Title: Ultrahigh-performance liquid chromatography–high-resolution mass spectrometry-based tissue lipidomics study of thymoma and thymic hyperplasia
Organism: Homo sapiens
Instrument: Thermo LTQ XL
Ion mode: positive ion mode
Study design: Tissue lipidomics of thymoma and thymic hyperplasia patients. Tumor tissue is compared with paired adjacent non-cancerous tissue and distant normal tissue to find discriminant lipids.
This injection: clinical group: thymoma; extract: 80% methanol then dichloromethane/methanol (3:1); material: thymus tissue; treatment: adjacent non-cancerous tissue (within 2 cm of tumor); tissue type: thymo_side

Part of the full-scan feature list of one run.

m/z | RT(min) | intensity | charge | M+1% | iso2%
808.665 | 14.80 | 2.9e3 | - | - | -
920.753 | 14.82 | 4.9e4 | 1 | 53 | -
974.799 | 14.82 | 4.5e4 | 1 | 65 | 23
634.611 | 14.82 | 1.8e4 | 1 | 41 | -
550.626 | 14.82 | 1.6e4 | - | - | -
196.811 | 14.82 | 9.0e3 | - | - | -
908.731 | 14.82 | 6.6e3 | 1 | 61 | -
722.626 | 14.82 | 6.3e3 | - | - | -
846.715 | 14.82 | 5.9e3 | - | - | -
828.684 | 14.82 | 5.4e3 | - | - | -
997.787 | 14.82 | 4.7e3 | - | - | -
968.753 | 14.82 | 3.7e3 | - | - | -
863.714 | 14.82 | 3.4e3 | - | - | -
948.784 | 14.84 | 7.3e4 | 1 | 53 | -
642.601 | 14.84 | 5.8e4 | 1 | 37 | 6
1014.794 | 14.84 | 2.5e4 | 1 | 67 | -
619.525 | 14.84 | 1.2e4 | 1 | 42 | -
667.506 | 14.84 | 7.6e3 | - | - | -
802.663 | 14.84 | 6.4e3 | - | - | -
679.669 | 14.84 | 4.1e3 | - | - | -
579.532 | 14.84 | 4.1e3 | - | - | -
904.758 | 14.85 | 6.8e4 | 1 | 55 | -
946.768 | 14.85 | 4.6e4 | 1 | 56 | -
876.726 | 14.85 | 3.4e4 | 1 | 53 | -
986.762 | 14.85 | 1.5e4 | 1 | 67 | -
831.691 | 14.85 | 6.1e3 | - | - | -
186.148 | 14.85 | 5.0e3 | - | - | -
569.568 | 14.85 | 4.0e3 | - | - | -
1051.817 | 14.85 | 3.3e3 | - | - | -
925.707 | 14.85 | 3.3e3 | - | - | -
812.693 | 14.85 | 2.9e3 | - | - | -
636.627 | 14.87 | 3.9e4 | 1 | 32 | -
666.601 | 14.87 | 2.6e4 | 1 | 46 | -
1040.809 | 14.87 | 9.0e3 | - | - | -
694.631 | 14.87 | 8.4e3 | - | - | -
1030.788 | 14.87 | 5.9e3 | - | - | -
694.595 | 14.87 | 3.1e3 | - | - | -
668.617 | 14.89 | 3.8e4 | 1 | 35 | -
990.794 | 14.89 | 3.0e4 | 1 | 59 | -
685.614 | 14.89 | 9.1e3 | - | - | -
854.695 | 14.89 | 7.4e3 | 1 | 55 | -
645.541 | 14.89 | 6.5e3 | - | - | -
378.999 | 14.89 | 6.2e3 | - | - | -
518.455 | 14.89 | 5.6e3 | - | - | -
201.008 | 14.89 | 4.5e3 | - | - | -
872.730 | 14.89 | 4.2e3 | - | - | -
687.554 | 14.89 | 3.5e3 | - | - | -
708.510 | 14.91 | 7.2e4 | 1 | 37 | 8
964.779 | 14.91 | 3.7e4 | 1 | 59 | -
663.451 | 14.91 | 6.4e3 | - | - | -
736.539 | 14.91 | 6.0e3 | 1 | 59 | -
923.670 | 14.91 | 5.3e3 | - | - | -
934.793 | 14.91 | 5.3e3 | - | - | -
429.273 | 14.91 | 4.2e3 | - | - | -
882.716 | 14.91 | 4.1e3 | - | - | -
487.038 | 14.91 | 3.7e3 | - | - | -
994.768 | 14.91 | 3.2e3 | - | - | -
1022.799 | 14.91 | 3.2e3 | - | - | -
847.719 | 14.91 | 3.2e3 | - | - | -
680.478 | 14.92 | 3.6e4 | 1 | 42 | -
677.690 | 14.92 | 2.5e4 | 1 | 53 | -
936.745 | 14.92 | 2.0e4 | 1 | 66 | -
1136.799 | 14.92 | 1.4e4 | 1 | 64 | -
907.697 | 14.92 | 7.5e3 | 1 | 63 | -
996.785 | 14.92 | 5.9e3 | - | - | -
102.128 | 14.92 | 5.7e3 | - | - | -
854.706 | 14.92 | 4.8e3 | 1 | 85 | -
712.606 | 14.92 | 4.8e3 | - | - | -
1153.827 | 14.92 | 4.7e3 | 1 | 55 | -
996.305 | 14.92 | 4.1e3 | - | - | -
307.054 | 14.92 | 3.5e3 | - | - | -
111.055 | 14.92 | 3.1e3 | - | - | -
914.742 | 14.92 | 2.9e3 | - | - | -
103.421 | 14.94 | 1.2e4 | - | - | -
580.601 | 14.94 | 9.1e3 | - | - | -
360.361 | 14.94 | 4.4e3 | - | - | -
629.553 | 14.94 | 3.0e3 | - | - | -
878.723 | 14.94 | 2.8e3 | - | - | -
798.679 | 14.96 | 9.4e3 | 1 | 66 | -
106.423 | 14.96 | 3.9e3 | - | - | -
692.617 | 14.96 | 3.9e3 | - | - | -
106.312 | 14.97 | 1.5e4 | - | - | -
933.712 | 14.97 | 1.1e4 | 1 | 58 | -
103.197 | 14.97 | 1.1e4 | - | - | -
679.706 | 14.97 | 3.4e3 | - | - | -
873.736 | 14.97 | 3.0e3 | - | - | -
986.783 | 14.97 | 2.8e3 | - | - | -
656.580 | 14.99 | 1.9e4 | 1 | 46 | -
196.805 | 14.99 | 9.1e3 | - | - | -
716.637 | 14.99 | 6.7e3 | 1 | 50 | -
776.268 | 14.99 | 5.6e3 | - | - | -
950.690 | 14.99 | 5.6e3 | - | - | -
1041.813 | 14.99 | 5.2e3 | - | - | -
744.668 | 14.99 | 4.8e3 | 1 | 65 | -
970.804 | 14.99 | 4.7e3 | - | - | -
845.679 | 14.99 | 4.5e3 | - | - | -
684.201 | 14.99 | 3.7e3 | - | - | -
859.718 | 14.99 | 3.5e3 | - | - | -
978.772 | 15.01 | 1.7e4 | 1 | 57 | -
992.842 | 15.01 | 5.8e3 | 1 | 79 | -
942.773 | 15.01 | 5.2e3 | - | - | -
965.812 | 15.01 | 4.7e3 | - | - | -
754.653 | 15.01 | 4.5e3 | - | - | -
1050.812 | 15.01 | 4.3e3 | - | - | -
906.259 | 15.01 | 2.8e3 | - | - | -
841.713 | 15.02 | 7.4e4 | 1 | 41 | 12
1006.804 | 15.02 | 1.4e4 | 1 | 78 | -
803.698 | 15.02 | 1.1e4 | 1 | 49 | -
568.564 | 15.02 | 1.0e4 | - | - | -
800.302 | 15.02 | 5.7e3 | - | - | -
782.685 | 15.02 | 3.7e3 | - | - | -
239.149 | 15.02 | 3.3e3 | - | - | -
693.685 | 15.04 | 4.1e4 | 1 | 44 | -
630.615 | 15.04 | 1.0e4 | - | - | -
818.658 | 15.04 | 5.1e3 | - | - | -
171.185 | 15.04 | 3.9e3 | - | - | -
963.790 | 15.04 | 3.2e3 | - | - | -
974.746 | 15.06 | 2.1e4 | 1 | 55 | 26
643.632 | 15.06 | 7.5e3 | - | - | -
652.657 | 15.06 | 7.1e3 | - | - | -
844.676 | 15.06 | 6.1e3 | - | - | -
1019.638 | 15.06 | 5.9e3 | 1 | 76 | -
858.716 | 15.06 | 4.7e3 | - | - | -
624.234 | 15.06 | 4.4e3 | - | - | -
586.538 | 15.06 | 4.3e3 | - | - | -
121.119 | 15.06 | 3.6e3 | - | - | -
701.250 | 15.06 | 3.2e3 | - | - | -
885.661 | 15.07 | 5.4e4 | 1 | 51 | 14
837.679 | 15.07 | 4.3e4 | 1 | 44 | 8
827.674 | 15.07 | 7.5e3 | 2 | 128 | -
998.799 | 15.07 | 7.3e3 | - | - | -
992.846 | 15.07 | 5.4e3 | - | - | -
124.039 | 15.07 | 4.6e3 | - | - | -
204.178 | 15.07 | 4.4e3 | - | - | -
965.844 | 15.07 | 3.3e3 | - | - | -
698.592 | 15.07 | 3.0e3 | - | - | -
667.669 | 15.09 | 5.3e4 | 1 | 41 | -
774.270 | 15.09 | 3.8e4 | 1 | 38 | -
816.730 | 15.09 | 1.8e4 | - | - | -
953.648 | 15.09 | 1.1e4 | 1 | 39 | -
604.600 | 15.09 | 1.1e4 | 1 | 58 | -
203.927 | 15.09 | 8.1e3 | - | - | -
273.493 | 15.09 | 7.7e3 | - | - | -
644.592 | 15.09 | 5.2e3 | - | - | -
801.303 | 15.09 | 4.8e3 | - | - | -
608.632 | 15.09 | 4.7e3 | - | - | -
631.618 | 15.09 | 4.6e3 | - | - | -
943.777 | 15.09 | 3.5e3 | - | - | -
636.554 | 15.09 | 3.2e3 | - | - | -
300.201 | 15.09 | 2.9e3 | - | - | -
818.588 | 15.09 | 2.8e3 | - | - | -
634.648 | 15.11 | 5.8e4 | 1 | 36 | -
682.596 | 15.11 | 3.1e4 | 1 | 32 | -
708.611 | 15.11 | 2.6e4 | 1 | 43 | -
815.598 | 15.11 | 7.7e3 | - | - | -
198.698 | 15.11 | 7.2e3 | - | - | -
815.787 | 15.11 | 7.2e3 | - | - | -
794.786 | 15.11 | 5.5e3 | - | - | -
781.672 | 15.11 | 4.1e3 | - | - | -
865.729 | 15.11 | 3.9e3 | - | - | -
934.739 | 15.11 | 3.7e3 | - | - | -
618.142 | 15.11 | 3.3e3 | - | - | -
710.627 | 15.12 | 2.7e4 | 1 | 50 | -
736.643 | 15.12 | 2.6e4 | 1 | 46 | -
598.575 | 15.12 | 1.9e4 | 1 | 36 | -
815.650 | 15.12 | 1.5e4 | - | - | -
762.658 | 15.12 | 1.3e4 | 1 | 51 | -
196.809 | 15.12 | 1.2e4 | - | - | -
1042.825 | 15.12 | 6.6e3 | 1 | 78 | -
809.704 | 15.12 | 3.7e3 | - | - | -
236.113 | 15.12 | 3.3e3 | - | - | -
777.268 | 15.12 | 2.9e3 | - | - | -
884.731 | 15.14 | 1.3e4 | - | - | -
734.626 | 15.14 | 1.1e4 | 1 | 54 | -
890.742 | 15.14 | 1.0e4 | 1 | 66 | -
701.568 | 15.14 | 7.1e3 | 1 | 47 | -
944.787 | 15.14 | 6.9e3 | - | - | -
942.796 | 15.14 | 5.8e3 | - | - | -
726.624 | 15.14 | 5.7e3 | - | - | -
789.677 | 15.14 | 4.8e3 | - | - | -
600.517 | 15.14 | 3.8e3 | - | - | -
676.658 | 15.14 | 3.6e3 | - | - | -
482.952 | 15.14 | 3.5e3 | - | - | -
644.635 | 15.14 | 3.4e3 | - | - | -
938.758 | 15.16 | 1.6e4 | 1 | 66 | -
896.752 | 15.16 | 9.1e3 | 1 | 56 | -
892.758 | 15.16 | 8.5e3 | 1 | 60 | -
966.793 | 15.17 | 3.9e4 | 1 | 57 | 15
954.773 | 15.17 | 3.4e4 | 1 | 63 | -
910.747 | 15.17 | 2.0e4 | 1 | 64 | 14
992.809 | 15.17 | 1.9e4 | 1 | 61 | 24
760.642 | 15.17 | 1.0e4 | 1 | 59 | -
916.757 | 15.17 | 8.5e3 | 1 | 54 | -
808.701 | 15.17 | 6.9e3 | - | - | -
864.726 | 15.17 | 6.9e3 | - | - | -
746.627 | 15.17 | 6.0e3 | - | - | -
726.636 | 15.17 | 4.7e3 | - | - | -
684.647 | 15.17 | 4.4e3 | - | - | -
629.552 | 15.17 | 4.2e3 | - | - | -
928.726 | 15.17 | 4.1e3 | - | - | -
1024.817 | 15.17 | 3.9e3 | - | - | -
331.339 | 15.17 | 3.8e3 | - | - | -
116.081 | 15.17 | 3.6e3 | - | - | -
838.708 | 15.17 | 3.5e3 | - | - | -
626.570 | 15.17 | 3.3e3 | - | - | -
268.076 | 15.17 | 3.1e3 | - | - | -
807.686 | 15.17 | 3.0e3 | - | - | -
805.811 | 15.17 | 2.8e3 | - | - | -
948.784 | 15.19 | 6.0e4 | 1 | 56 | -
982.804 | 15.19 | 3.5e4 | 1 | 56 | -
596.596 | 15.19 | 2.9e4 | 1 | 32 | -
977.817 | 15.19 | 2.7e4 | 1 | 29 | -
980.788 | 15.19 | 2.7e4 | 1 | 62 | -
938.779 | 15.19 | 2.6e4 | 1 | 53 | -
907.257 | 15.19 | 2.3e4 | 1 | 70 | 31
1008.819 | 15.19 | 1.4e4 | - | - | -
251.143 | 15.19 | 1.3e4 | - | - | -
802.629 | 15.19 | 9.2e3 | 1 | 46 | -
885.733 | 15.19 | 8.9e3 | - | - | -
796.701 | 15.19 | 8.6e3 | 1 | 62 | -
945.790 | 15.19 | 6.3e3 | - | - | -
936.809 | 15.19 | 6.1e3 | - | - | -
318.300 | 15.19 | 6.0e3 | - | - | -
374.362 | 15.19 | 4.1e3 | - | - | -
835.718 | 15.19 | 3.7e3 | - | - | -
662.642 | 15.19 | 3.2e3 | - | - | -
960.761 | 15.19 | 3.0e3 | - | - | -
194.117 | 15.19 | 2.9e3 | - | - | -
906.258 | 15.21 | 2.5e4 | - | - | -
822.715 | 15.21 | 1.8e4 | 1 | 58 | 12
1016.809 | 15.21 | 1.6e4 | 1 | 72 | -
934.285 | 15.21 | 4.3e3 | - | - | -
125.070 | 15.21 | 3.6e3 | - | - | -
927.722 | 15.22 | 6.3e3 | - | - | -
220.039 | 15.22 | 3.3e3 | - | - | -
180.101 | 15.22 | 2.8e3 | - | - | -
976.814 | 15.24 | 4.7e4 | - | - | -
812.695 | 15.24 | 4.4e4 | 1 | 50 | -
852.726 | 15.24 | 1.5e4 | 1 | 55 | -
665.689 | 15.24 | 8.6e3 | - | - | -
637.658 | 15.24 | 8.2e3 | - | - | -
1000.814 | 15.24 | 5.6e3 | 1 | 78 | -
848.730 | 15.24 | 4.3e3 | 1 | 77 | -
884.701 | 15.24 | 3.4e3 | - | - | -
196.154 | 15.24 | 3.1e3 | - | - | -
620.632 | 15.26 | 2.9e4 | 1 | 39 | -
560.574 | 15.26 | 1.1e4 | 1 | 33 | -
100.754 | 15.26 | 7.5e3 | - | - | -
134.986 | 15.27 | 9.0e3 | - | - | -
239.148 | 15.27 | 3.5e3 | - | - | -
198.705 | 15.27 | 3.4e3 | - | - | -
624.627 | 15.29 | 2.7e4 | - | - | -
883.698 | 15.29 | 6.0e3 | - | - | -
1019.828 | 15.29 | 5.2e3 | - | - | -
934.753 | 15.29 | 3.1e3 | - | - | -
960.771 | 15.29 | 3.1e3 | - | - | -
566.548 | 15.29 | 2.8e3 | - | - | -
103.645 | 15.31 | 6.1e4 | - | - | -
100.530 | 15.31 | 5.6e4 | - | - | -
103.756 | 15.31 | 3.2e4 | - | - | -
100.642 | 15.31 | 3.0e4 | - | - | -
925.686 | 15.31 | 1.4e4 | 1 | 68 | -
198.699 | 15.31 | 7.6e3 | - | - | -
962.779 | 15.31 | 7.3e3 | - | - | -
962.824 | 15.31 | 5.5e3 | - | - | -
696.610 | 15.31 | 5.2e3 | - | - | -
874.746 | 15.31 | 3.7e3 | - | - | -
973.822 | 15.31 | 3.6e3 | - | - | -
670.596 | 15.31 | 3.5e3 | - | - | -
162.148 | 15.31 | 3.1e3 | - | - | -
970.800 | 15.31 | 3.0e3 | - | - | -
892.779 | 15.31 | 2.8e3 | - | - | -
103.421 | 15.32 | 4.0e4 | - | - | -
106.536 | 15.32 | 3.8e4 | - | - | -
909.713 | 15.32 | 3.3e4 | 1 | 60 | 14
935.727 | 15.32 | 2.5e4 | 1 | 61 | 23
103.533 | 15.32 | 2.4e4 | - | - | -
106.647 | 15.32 | 2.1e4 | - | - | -
951.701 | 15.32 | 1.2e4 | - | - | -
900.762 | 15.32 | 3.4e3 | - | - | -
300.201 | 15.32 | 3.2e3 | - | - | -
932.744 | 15.34 | 4.5e3 | - | - | -
666.600 | 15.34 | 3.8e3 | - | - | -
786.658 | 15.34 | 3.8e3 | - | - | -
965.918 | 15.34 | 3.3e3 | - | - | -
684.201 | 15.34 | 3.0e3 | - | - | -
715.584 | 15.36 | 1.2e4 | 1 | 42 | -
238.094 | 15.36 | 1.1e4 | - | - | -
102.129 | 15.36 | 7.8e3 | - | - | -
856.712 | 15.36 | 7.6e3 | - | - | -
194.060 | 15.36 | 7.1e3 | - | - | -
265.195 | 15.36 | 6.7e3 | - | - | -
904.731 | 15.36 | 6.4e3 | - | - | -
930.743 | 15.36 | 6.2e3 | - | - | -
722.627 | 15.36 | 5.9e3 | - | - | -
930.818 | 15.36 | 5.7e3 | - | - | -
652.659 | 15.36 | 3.8e3 | - | - | -
172.096 | 15.36 | 3.7e3 | - | - | -
958.777 | 15.36 | 3.6e3 | - | - | -
725.646 | 15.36 | 3.5e3 | - | - | -
1002.827 | 15.36 | 3.4e3 | - | - | -
275.277 | 15.36 | 3.3e3 | - | - | -
963.838 | 15.36 | 3.3e3 | - | - | -
994.860 | 15.36 | 3.1e3 | - | - | -
139.050 | 15.36 | 3.1e3 | - | - | -
636.627 | 15.37 | 6.9e4 | 1 | 34 | 7
936.761 | 15.37 | 8.3e3 | - | - | -
681.684 | 15.37 | 7.5e3 | 1 | 54 | -
952.705 | 15.37 | 6.2e3 | - | - | -
701.249 | 15.37 | 3.4e3 | - | - | -
223.075 | 15.37 | 3.2e3 | - | - | -
942.809 | 15.39 | 7.7e4 | 1 | 50 | -
1009.822 | 15.39 | 1.0e4 | - | - | -
860.731 | 15.39 | 1.0e4 | 1 | 78 | -
668.653 | 15.39 | 8.3e3 | 1 | 34 | -
732.829 | 15.39 | 7.9e3 | 1 | 53 | -
198.702 | 15.39 | 7.5e3 | - | - | -
804.681 | 15.39 | 6.1e3 | - | - | -
963.780 | 15.39 | 5.7e3 | - | - | -
794.800 | 15.39 | 4.8e3 | - | - | -
919.735 | 15.39 | 4.8e3 | - | - | -
945.809 | 15.39 | 4.8e3 | - | - | -
972.819 | 15.39 | 4.7e3 | - | - | -
869.720 | 15.39 | 4.2e3 | - | - | -
307.054 | 15.39 | 3.8e3 | - | - | -
991.813 | 15.39 | 3.7e3 | - | - | -
228.195 | 15.39 | 3.5e3 | - | - | -
572.486 | 15.39 | 3.5e3 | - | - | -
813.682 | 15.39 | 3.0e3 | - | - | -
1020.874 | 15.39 | 3.0e3 | - | - | -
710.515 | 15.39 | 3.0e3 | - | - | -
988.849 | 15.39 | 2.8e3 | - | - | -
670.632 | 15.41 | 2.5e4 | 1 | 44 | -
985.822 | 15.41 | 1.7e4 | - | - | -
964.795 | 15.41 | 1.1e4 | - | - | -
918.799 | 15.41 | 9.1e3 | - | - | -
664.658 | 15.41 | 5.2e3 | - | - | -
133.105 | 15.41 | 5.0e3 | - | - | -
793.673 | 15.41 | 3.7e3 | - | - | -
618.191 | 15.41 | 3.3e3 | - | - | -
884.853 | 15.41 | 3.3e3 | - | - | -
666.638 | 15.41 | 3.2e3 | - | - | -
607.562 | 15.41 | 3.2e3 | - | - | -
101.644 | 15.42 | 4.9e3 | - | - | -
837.734 | 15.42 | 4.5e3 | - | - | -
866.741 | 15.42 | 4.1e3 | - | - | -
176.106 | 15.42 | 2.9e3 | - | - | -
920.788 | 15.44 | 9.4e3 | 1 | 71 | -
892.757 | 15.44 | 9.3e3 | 1 | 56 | -
647.555 | 15.44 | 8.4e3 | 1 | 37 | -
1018.823 | 15.44 | 6.9e3 | - | - | -
990.812 | 15.44 | 6.7e3 | - | - | -
668.616 | 15.44 | 5.1e3 | - | - | -
937.764 | 15.44 | 4.8e3 | - | - | -
112.050 | 15.44 | 4.5e3 | - | - | -
1044.841 | 15.44 | 3.5e3 | 1 | 100 | -
695.539 | 15.44 | 3.3e3 | - | - | -
684.612 | 15.46 | 3.4e4 | 1 | 36 | 8
984.820 | 15.46 | 2.9e4 | - | - | -
862.747 | 15.46 | 1.5e4 | - | - | -
965.798 | 15.46 | 6.9e3 | - | - | -
198.702 | 15.46 | 5.6e3 | - | - | -
146.172 | 15.46 | 3.1e3 | - | - | -
941.797 | 15.47 | 4.1e4 | - | - | -
712.643 | 15.47 | 2.4e4 | 1 | 39 | -
918.773 | 15.47 | 1.3e4 | 1 | 81 | -
894.718 | 15.47 | 2.9e3 | - | - | -
961.746 | 15.47 | 2.8e3 | - | - | -
946.803 | 15.49 | 1.2e4 | 1 | 69 | -
608.631 | 15.49 | 9.8e3 | 1 | 56 | -
158.117 | 15.49 | 4.9e3 | - | - | -
917.718 | 15.49 | 4.1e3 | - | - | -
631.621 | 15.49 | 2.9e3 | - | - | -
679.705 | 15.51 | 1.9e4 | 1 | 40 | -
874.321 | 15.51 | 1.7e4 | 1 | 69 | 57
894.776 | 15.51 | 3.0e3 | - | - | -
940.794 | 15.53 | 7.4e4 | - | - | -
886.748 | 15.53 | 5.4e4 | 1 | 47 | -
912.763 | 15.53 | 5.3e4 | 1 | 52 | -
710.627 | 15.53 | 2.5e4 | 1 | 36 | -
738.659 | 15.53 | 2.3e4 | - | - | -
1010.835 | 15.53 | 1.3e4 | 1 | 75 | -
833.840 | 15.53 | 7.7e3 | 1 | 65 | -
846.692 | 15.53 | 5.6e3 | 1 | 52 | -
729.600 | 15.53 | 3.4e3 | 1 | 66 | -
736.643 | 15.54 | 4.0e4 | 1 | 47 | -
764.674 | 15.54 | 3.7e4 | 1 | 47 | 12
872.708 | 15.54 | 4.8e3 | - | - | -
774.657 | 15.54 | 4.5e3 | - | - | -
891.702 | 15.54 | 4.4e3 | - | - | -
854.739 | 15.54 | 3.4e3 | - | - | -
648.459 | 15.54 | 3.3e3 | - | - | -
950.798 | 15.56 | 2.1e4 | 1 | 58 | 22
790.689 | 15.56 | 2.0e4 | 1 | 47 | -
978.829 | 15.56 | 1.4e4 | 1 | 64 | -
925.786 | 15.56 | 2.8e3 | - | - | -
762.658 | 15.58 | 2.3e4 | 1 | 47 | -
144.065 | 15.58 | 7.5e3 | - | - | -
994.823 | 15.58 | 6.9e3 | 1 | 49 | -
980.273 | 15.59 | 8.0e3 | 1 | 89 | 60
